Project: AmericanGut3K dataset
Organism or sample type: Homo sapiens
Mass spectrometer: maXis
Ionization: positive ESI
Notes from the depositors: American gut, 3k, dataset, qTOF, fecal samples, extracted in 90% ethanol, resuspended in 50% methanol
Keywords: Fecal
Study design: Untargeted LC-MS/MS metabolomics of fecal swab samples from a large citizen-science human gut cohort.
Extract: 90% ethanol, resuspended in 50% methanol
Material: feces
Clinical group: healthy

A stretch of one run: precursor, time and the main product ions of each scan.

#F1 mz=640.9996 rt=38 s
mz	Height (%)
245.9078	51
248.9737	56
310.9113	49
373.2274	29
437.8520	43
452.8663	36
466.9066	46
510.6724	57
519.9982	62
528.2379	27
553.0004	27
602.0240	100
608.6279	29
633.6536	36

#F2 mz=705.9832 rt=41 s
mz	Height (%)
86.9092	9
88.1118	7
264.9288	6
278.9354	10
342.9192	13
352.0055	7
393.9660	11
452.2476	8
475.9851	8
506.4877	8
575.5790	10
582.0226	15
585.0343	5
602.0245	32
603.0133	8
612.8862	6
617.7930	7
644.0117	100
698.9351	7
703.0070	8
705.9832	73

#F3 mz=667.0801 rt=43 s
mz	Height (%)
224.9588	6
228.9093	6
308.9353	5
327.9598	9
352.9431	10
374.0053	8
396.8678	7
412.8143	10
469.8948	5
475.9657	9
539.9974	18
558.0187	13
558.9405	6
571.4496	5
597.8788	5
616.1614	6
621.8646	9
622.0265	100
622.3823	7
622.9390	7
623.0044	15
623.0425	15

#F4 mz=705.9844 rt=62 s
mz	Height (%)
84.9607	12
265.9409	4
284.9452	8
296.8841	6
371.9930	9
374.8901	8
396.0515	8
435.9811	7
449.1321	5
494.8810	5
581.0624	6
602.0253	25
603.0308	4
622.0425	5
628.8046	5
643.9118	8
644.0133	100
644.1649	6
645.0081	17
663.8295	5
685.9843	11
705.9832	43

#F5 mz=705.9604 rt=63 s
mz	Height (%)
84.9072	11
226.9761	10
311.9552	8
328.1126	9
342.9159	9
394.9510	9
422.9167	9
424.0399	11
428.4392	10
447.9412	8
468.7253	8
602.0231	32
603.0229	13
622.4757	10
644.0076	100
645.0172	26
645.9993	11
654.1993	10
659.9645	12
668.2038	9
668.8766	10
703.9945	11

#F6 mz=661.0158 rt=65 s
mz	Height (%)
254.9427	100
295.9901	65
386.8297	47
394.0183	53
395.8024	94
492.7082	59
524.6642	76
552.8344	68
559.8535	53
575.1527	50
600.4211	94
622.0359	47
623.7126	56
626.8382	65
638.6941	47
657.9683	47

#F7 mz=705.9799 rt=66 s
mz	Height (%)
125.9940	6
265.9102	5
323.1770	5
397.0404	5
457.9762	6
473.9966	5
481.7986	5
519.8669	7
541.8341	6
601.2012	5
602.0164	26
611.7267	4
612.9554	6
615.7773	6
618.6216	5
619.9647	6
623.6396	5
636.7894	5
644.0096	100
645.0158	16
645.1873	5
705.9878	72

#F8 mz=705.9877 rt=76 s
mz	Height (%)
86.9101	8
142.9971	10
162.9619	9
165.9380	6
213.9629	5
245.9426	7
294.9855	7
368.8191	7
395.9456	7
435.9898	9
497.9884	8
520.0035	10
532.2014	6
582.0354	6
602.0218	14
603.0100	6
603.6296	8
643.9550	6
644.0137	100
645.0286	13
657.9831	7
705.9877	55

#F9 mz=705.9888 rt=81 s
mz	Height (%)
373.0288	6
373.9726	9
400.4438	9
412.9770	5
413.1959	6
421.1420	6
438.8213	5
442.4195	5
445.8344	7
455.9873	9
498.8563	6
500.0132	11
562.0088	6
571.9252	7
582.0032	6
601.7068	7
602.0226	18
602.0784	7
622.0191	5
643.9307	7
644.0113	100
685.9561	13

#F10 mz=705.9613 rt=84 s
mz	Height (%)
85.9649	11
206.0349	7
230.9711	10
290.0173	8
349.9748	7
362.0012	10
456.8104	15
466.7658	7
469.2609	8
469.9120	11
499.9928	7
551.1270	11
596.7272	9
602.0222	35
604.0267	8
634.6740	10
643.8920	7
644.0127	100
645.0123	17
672.6537	8
683.3923	7
685.9633	18

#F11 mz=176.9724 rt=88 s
mz	Height (%)
84.9589	41
97.0115	46
114.9727	56
117.9484	46
118.0856	39
119.0475	54
130.9985	30
140.9590	44
144.9825	38
147.9690	41
149.0125	41
158.9607	79
167.0208	100

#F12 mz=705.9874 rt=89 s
mz	Height (%)
80.9487	6
172.0381	10
186.9632	8
188.0058	6
208.9706	5
225.0136	5
309.9502	6
394.1512	7
396.0300	5
412.9207	7
517.9804	6
521.8069	6
525.5894	7
571.9680	5
580.0530	6
601.9985	7
602.0389	8
636.6024	7
644.0134	74
645.2657	5
687.0076	9
705.9785	100

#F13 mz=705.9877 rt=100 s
mz	Height (%)
243.9292	9
393.9674	7
425.0616	8
435.9601	6
476.9406	9
533.3092	6
539.9962	6
581.4284	6
582.0129	8
601.8654	7
602.0040	15
603.0187	11
622.0179	5
622.0602	6
643.9489	21
644.0229	72
645.0109	13
657.8332	10
685.9799	6
688.7393	6
697.4518	8
705.9822	100

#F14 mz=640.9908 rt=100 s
mz	Height (%)
214.1716	54
229.9154	37
232.9877	42
253.1099	48
294.8410	44
300.9862	67
319.9808	42
328.0788	75
349.0125	60
349.9743	69
375.9571	42
408.9684	52
414.1772	48
415.9006	100
455.9769	48
474.2280	63
558.0186	48
577.9628	63
582.0220	52
602.0370	75
603.5831	83
613.7740	46

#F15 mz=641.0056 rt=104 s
mz	Height (%)
125.0916	16
248.9807	16
295.8712	14
298.9915	11
318.0010	17
369.1089	14
411.9912	12
437.9666	14
438.0220	11
439.7364	22
464.9994	15
468.0526	16
471.8247	16
517.9930	12
546.8641	15
565.0880	13
582.0179	14
601.9105	14
602.0140	58
614.7898	12
622.0449	16
641.0040	100

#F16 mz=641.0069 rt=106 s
mz	Height (%)
124.9897	28
157.9906	27
262.0689	15
268.9200	18
310.9451	29
321.0169	21
321.2141	20
361.0850	16
407.9856	23
417.1434	21
459.2106	26
500.0092	25
510.7663	19
518.0073	20
542.0176	15
551.9578	17
557.9758	16
597.9637	27
602.0245	63
622.0449	15
634.6794	17
641.0046	100

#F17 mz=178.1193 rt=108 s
mz	Height (%)
91.0568	13
119.0502	17
150.0111	3
178.1220	100

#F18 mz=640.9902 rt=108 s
mz	Height (%)
125.9921	18
245.9314	15
266.9393	23
287.9399	16
362.8618	21
380.9253	27
393.9550	23
432.8870	30
437.9814	25
539.9888	23
540.7903	16
541.9845	23
546.2383	23
547.6365	16
562.9290	15
566.7493	16
602.0042	16
602.0371	15
622.0367	33
631.0084	18
638.7220	25
640.9967	100

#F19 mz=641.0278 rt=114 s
mz	Height (%)
89.9911	44
197.0818	29
214.9865	27
262.9102	32
268.9481	29
324.9216	37
371.9525	29
376.8842	41
385.0553	23
393.9755	27
420.7289	23
420.9663	29
465.9506	27
490.1430	26
537.8409	27
549.3422	46
558.0948	26
574.8198	31
602.0206	100
607.4424	24
634.8135	31
637.9706	24

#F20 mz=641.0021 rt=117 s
mz	Height (%)
157.0957	8
185.9560	11
203.1411	7
273.0248	11
324.7868	8
353.9648	13
396.9688	9
415.9784	7
428.0895	8
472.4954	11
518.0052	11
520.2170	7
538.0005	7
540.0222	15
562.0078	9
563.3651	10
602.0159	13
603.1016	11
619.9570	9
622.0228	9
637.9752	9
641.0010	100

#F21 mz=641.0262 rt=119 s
mz	Height (%)
191.9508	18
240.8989	43
242.9023	25
244.9243	25
270.9496	34
357.0311	21
412.9124	25
415.1803	28
417.0391	30
435.9792	29
437.8300	24
455.0833	34
503.1380	24
540.0114	32
557.0150	21
559.9035	29
562.0142	24
602.0184	100
602.0637	30
637.9770	40

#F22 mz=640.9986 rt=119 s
mz	Height (%)
147.0193	43
158.9610	26
204.9725	30
271.9323	33
307.9610	42
360.1833	36
416.9576	26
460.9680	58
469.9821	41
476.9862	36
495.0225	41
499.0457	48
531.0903	38
538.0288	39
556.4717	33
569.0959	35
573.9456	29
582.0040	29
602.0130	100
620.0549	46
622.0360	30
637.9594	36

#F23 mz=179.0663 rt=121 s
mz	Height (%)
91.0528	60
119.0464	79
120.0540	79
132.0054	95
139.0066	58
149.9733	66
155.9739	87
156.0317	100
164.1525	45
179.0683	76

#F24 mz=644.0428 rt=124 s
mz	Height (%)
117.0638	30
125.0325	29
223.0402	43
228.9712	26
247.9327	24
266.9202	33
288.9318	27
313.9414	28
368.8397	22
400.9535	28
432.8607	34
436.9795	29
452.0078	33
503.4700	33
507.0487	26
519.9852	23
554.7383	22
602.0332	59
640.9945	100
641.4979	56
642.0205	35
642.3735	24

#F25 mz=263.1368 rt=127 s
mz	Height (%)
158.0947	6
160.0018	6
176.8979	5
204.1103	5
205.9762	6
211.9877	8
218.8580	5
233.9217	7
261.1286	100
263.1382	23

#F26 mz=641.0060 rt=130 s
mz	Height (%)
164.8748	8
249.9193	5
305.9655	9
351.9537	8
368.9594	6
380.9949	5
393.9764	6
405.1456	11
412.7458	6
458.7984	5
463.4630	8
469.2823	6
520.0024	5
539.0068	5
568.9109	7
588.4595	5
599.5175	6
602.0214	15
602.1262	6
619.4099	8
639.1228	5
641.0001	100

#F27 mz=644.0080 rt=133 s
mz	Height (%)
139.0374	4
149.9494	4
198.0835	4
203.0278	5
241.9377	3
295.9621	4
339.6648	4
359.0695	5
385.8782	5
403.0504	3
415.9706	8
427.7718	3
502.9764	4
504.8363	3
576.1756	6
599.6504	3
599.8106	4
602.0179	15
603.0353	4
641.0024	21
641.5208	7
644.0087	100

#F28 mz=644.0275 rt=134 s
mz	Height (%)
132.9842	29
295.3087	22
439.9756	25
444.7209	29
483.9823	25
517.0729	24
518.9814	21
527.2861	21
539.9370	25
545.2944	22
557.0059	21
582.0300	27
584.1727	22
590.7396	22
602.0242	89
604.7618	31
616.8643	28
622.0261	41
640.9952	100
641.4929	74
641.9604	27
642.0047	26

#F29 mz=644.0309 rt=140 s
mz	Height (%)
121.8753	15
227.2048	16
258.0607	24
269.9362	18
291.1018	24
386.8895	23
453.9911	32
457.9807	20
460.8926	18
468.8770	26
477.0424	15
505.8535	24
531.8693	25
541.6683	21
550.7902	17
562.0304	18
580.7668	19
602.0212	89
603.0477	17
625.0551	19
641.0026	100
642.0387	25

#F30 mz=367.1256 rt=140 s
mz	Height (%)
155.0775	8
163.0263	8
166.9869	10
189.0414	7
192.9560	7
204.9259	7
225.1520	6
226.0724	8
232.8031	6
239.1512	9
262.9012	11
276.8427	9
277.0925	12
290.8936	7
292.1144	9
304.1155	8
306.8279	9
321.1217	100
321.2073	8
322.1218	18
355.9434	12
357.2471	9

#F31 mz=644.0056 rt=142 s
mz	Height (%)
97.0646	8
186.9612	7
213.1053	7
229.9193	15
356.0404	8
371.9754	8
400.8260	8
403.0635	8
422.8722	8
439.5102	8
461.0510	13
497.9855	7
521.9967	15
536.8882	7
560.8538	10
602.0276	17
611.1084	10
641.0031	26
641.2106	7
641.6133	8
642.0018	11
644.0146	100

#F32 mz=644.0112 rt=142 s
mz	Height (%)
188.9568	5
288.9279	6
291.8905	5
328.9410	10
331.9439	5
477.9881	5
506.8489	5
517.9922	5
520.9252	6
522.0327	6
523.9879	6
542.8492	5
580.9932	5
582.0800	6
602.0164	30
602.9928	6
606.6619	5
617.9577	7
622.0355	5
641.0021	53
641.5218	8
644.0082	100

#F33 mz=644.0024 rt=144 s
mz	Height (%)
186.9671	4
265.9450	3
297.9865	6
343.1140	5
352.8280	5
359.9113	3
390.1799	4
498.8728	6
501.2172	4
527.9026	3
537.9406	7
539.8151	5
582.0121	4
602.0200	11
603.0274	7
612.8112	4
621.8371	5
622.0462	4
634.8684	3
641.0075	15
641.5056	6
644.0084	100

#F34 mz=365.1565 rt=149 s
mz	Height (%)
123.0127	3
170.0495	4
221.1325	2
245.0938	4
252.9146	2
277.0976	4
277.1240	2
300.1400	3
305.1515	5
317.1587	3
319.1929	2
329.9754	3
331.3948	3
334.8559	3
339.2209	4
351.8452	3
357.2554	2
361.0836	4
363.0842	2
363.1624	100
363.3073	3
365.1582	74

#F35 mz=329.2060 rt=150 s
mz	Height (%)
89.0604	58
90.0639	6
107.0675	3
129.0556	3
133.0854	100
134.0882	6
135.0940	6
168.0803	3
177.0774	4
177.1128	45
178.0538	3
178.1153	8
221.1337	11
222.1402	9
239.1559	5
269.0771	4
283.1811	5
304.0720	4
317.1488	3
327.2021	97
327.2531	4
329.2042	7

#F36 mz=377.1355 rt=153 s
mz	Height (%)
99.9886	36
150.9596	39
187.0517	49
227.2015	44
244.1010	42
245.9312	34
247.9230	47
309.9530	41
319.1310	100
322.8671	54
358.1487	34
365.0394	27
375.2860	39

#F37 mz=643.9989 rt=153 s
mz	Height (%)
177.0130	15
185.0997	16
210.9161	13
253.9282	14
308.9708	13
309.9459	14
395.9652	17
400.9784	15
427.1674	18
449.9120	15
521.9966	20
539.8218	18
556.9640	16
557.0839	19
571.8029	14
602.0121	20
605.5480	14
620.1656	21
637.9836	18
641.0090	100
641.5114	29
642.4775	17

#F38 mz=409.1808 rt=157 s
mz	Height (%)
95.0137	3
99.9872	3
127.8811	4
158.0460	4
165.0101	3
208.0629	5
223.1205	6
243.9389	4
253.2628	6
277.0880	4
301.0006	4
309.0103	4
315.0074	3
340.2208	4
346.9381	3
364.1688	6
384.2668	5
388.9956	6
400.0208	5
405.4426	5
407.1866	82
409.1804	100

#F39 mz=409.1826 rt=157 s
mz	Height (%)
203.0482	2
207.0510	2
249.1138	2
251.0624	2
260.8954	4
277.0922	3
287.1434	2
309.2398	3
335.0275	2
335.2132	3
341.2359	2
348.1231	2
349.1756	4
354.8648	3
366.8846	2
388.0054	2
392.4309	3
401.9656	2
407.1895	100
409.1831	65

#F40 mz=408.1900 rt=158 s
mz	Height (%)
126.9469	4
150.9851	5
152.9728	4
168.9454	5
207.0535	3
274.0627	3
279.0987	5
282.9739	4
305.0610	4
313.0351	5
341.8555	5
349.1252	4
349.1832	58
350.1458	3
350.1732	3
351.9689	5
352.8650	7
363.0147	3
380.9860	3
383.0053	3
389.8094	3
408.1921	100

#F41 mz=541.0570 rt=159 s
mz	Height (%)
108.0442	2
156.0118	46
157.0149	3
271.0316	100
272.0331	13
273.0282	7

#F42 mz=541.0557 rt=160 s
mz	Height (%)
116.0280	2
156.0104	55
157.0114	4
158.0094	2
271.0311	100
272.0331	15
273.0242	6

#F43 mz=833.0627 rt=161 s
mz	Height (%)
271.0324	3
293.0132	100
294.0143	13
295.0121	9
311.0220	5
563.0341	12
564.0420	5
565.0382	3

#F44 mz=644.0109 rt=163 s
mz	Height (%)
243.0283	6
252.8371	5
327.1828	5
388.8866	5
446.8940	4
447.8531	4
496.9403	4
518.0048	8
550.9968	5
552.9421	4
573.0406	5
582.0102	5
602.0309	4
612.6454	6
622.0153	5
623.0919	5
628.2947	5
641.0054	22
641.3565	5
641.4996	11
642.0030	4
644.0133	100

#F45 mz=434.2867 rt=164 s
mz	Height (%)
89.0609	31
90.0650	3
133.0858	41
134.0923	4
177.1131	19
178.1133	4
221.1378	6
283.1779	4
327.2030	5
371.2236	4
415.2534	100
416.2547	24
417.2594	7
432.2801	30
434.2828	2

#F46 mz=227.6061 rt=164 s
mz	Height (%)
113.0729	23
126.0425	28
143.0002	27
161.0693	39
163.0254	23
181.0336	53
184.0856	26
184.9723	25
186.9488	21
189.0414	27
193.0915	25
196.0842	17
204.0066	18
205.0074	16
205.0892	100
207.0532	55

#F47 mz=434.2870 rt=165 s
mz	Height (%)
89.0601	39
90.0676	2
133.0856	45
134.0881	2
177.1114	25
178.1185	3
195.1241	3
221.1378	5
222.1414	2
265.1642	4
283.1684	3
327.1994	2
371.2275	2
372.2311	3
415.2531	100
416.2593	26
417.2558	7
432.2824	38

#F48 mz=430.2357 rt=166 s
mz	Height (%)
89.0615	46
103.0379	17
107.0686	5
133.0869	74
147.0651	5
167.0692	5
175.0990	12
177.1117	34
191.0939	11
221.1399	12
235.1142	11
253.1654	6
269.1602	5
283.1705	6
295.1664	5
339.1973	5
371.2193	5
382.0287	7
397.2341	5
415.2538	100
416.2571	10
430.2377	7

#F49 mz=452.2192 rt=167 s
mz	Height (%)
104.1088	14
202.0138	9
222.9980	13
227.0357	13
229.0058	8
277.0292	13
291.2626	8
310.9962	9
339.0448	11
357.2189	16
385.0369	10
393.2074	80
394.2224	11
395.0811	9
395.2247	10
400.1098	8
405.9939	9
447.9727	9
452.2191	100

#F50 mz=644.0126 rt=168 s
mz	Height (%)
246.9274	7
263.9455	14
281.0327	6
368.8923	8
377.9261	8
397.2243	8
403.1416	9
404.7921	8
462.8185	11
489.0435	6
504.9709	7
523.2131	9
548.8845	8
562.4886	10
594.7022	11
599.9031	11
602.0402	13
603.2661	8
614.0873	8
641.0056	24
641.7332	7
644.0126	100

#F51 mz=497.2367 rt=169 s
mz	Height (%)
205.0128	4
212.9793	4
217.1365	5
229.0437	4
300.0505	3
334.8483	3
338.8385	4
349.1963	6
378.0529	4
414.2018	5
435.2640	4
451.2258	3
455.8894	6
456.0538	4
476.1669	5
479.5125	7
492.9781	3
495.2399	53
497.2344	100

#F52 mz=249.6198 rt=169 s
mz	Height (%)
133.0881	17
139.0511	24
145.0161	28
163.0255	31
177.0058	19
181.0378	26
182.8736	15
183.0773	21
194.0152	11
205.0917	100
207.0651	32
218.1018	17
226.9914	12
227.1013	29
227.1234	17
229.1023	17

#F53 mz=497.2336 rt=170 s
mz	Height (%)
283.9890	2
342.0454	2
437.2364	13
438.2387	4
485.9910	2
495.2420	100
497.2322	26

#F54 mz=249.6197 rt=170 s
mz	Height (%)
107.0878	21
161.0608	30
163.0250	41
189.0406	36
207.0518	28
216.8795	22
223.7857	17
227.1039	100
229.1006	16
230.1737	23
231.0550	19
237.9852	23
239.0775	24

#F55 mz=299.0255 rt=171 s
mz	Height (%)
109.0233	6
116.0303	14
120.0454	15
121.1014	11
133.0821	6
136.0363	23
148.0498	22
149.0579	13
171.0917	9
177.1271	8
184.0012	32
185.0119	7
247.0430	7
260.9247	4
263.2328	5
266.0636	4
275.9150	6
280.1404	4
281.2435	4
283.1740	13
296.9068	5
299.0233	100

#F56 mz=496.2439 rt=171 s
mz	Height (%)
133.0430	4
191.1731	2
236.9839	2
251.0137	2
309.0436	4
321.0650	2
322.3388	2
325.0215	3
339.6515	4
348.8307	2
372.2932	4
383.9695	2
386.9602	2
407.0151	2
410.0512	2
415.6656	3
437.0655	2
437.2344	49
438.2456	6
450.8666	3
455.5048	3
496.2475	100

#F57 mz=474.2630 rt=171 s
mz	Height (%)
89.0606	43
90.0637	4
103.0388	13
107.0738	3
133.0856	41
140.9988	3
147.0650	5
149.0737	3
175.0970	6
177.1122	11
191.0929	6
221.1389	7
265.1630	7
283.1745	4
309.1864	4
367.2043	3
412.9717	3
415.2581	4
458.4742	3
459.2775	100
460.2898	12
461.2786	3

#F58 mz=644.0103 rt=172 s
mz	Height (%)
181.9564	6
191.9608	8
223.0168	7
246.8645	5
250.8941	7
270.9249	6
280.9114	5
391.9736	5
461.5071	5
499.9825	5
579.0316	6
582.0421	6
583.1807	7
602.0283	10
605.0674	10
606.6707	6
609.9681	6
622.0316	9
638.7461	6
641.0022	61
641.5016	11
644.0090	100

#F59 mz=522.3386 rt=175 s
mz	Height (%)
87.0443	3
89.0608	46
90.0647	3
133.0863	52
134.0890	5
175.0924	3
177.1126	18
178.1181	3
221.1380	7
265.1635	3
283.1767	2
309.1943	3
327.1943	2
415.2525	2
459.2776	6
503.3058	88
504.3101	23
505.3125	4
520.3329	100
522.3375	4

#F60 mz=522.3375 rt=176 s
mz	Height (%)
89.0607	34
133.0854	30
177.1120	14
221.1386	3
233.9631	2
265.1640	4
327.2026	3
353.2209	3
415.2539	3
459.2805	2
503.1807	3
503.3061	100
504.3133	27
505.3142	9
506.3258	2
520.3324	74
522.3399	8
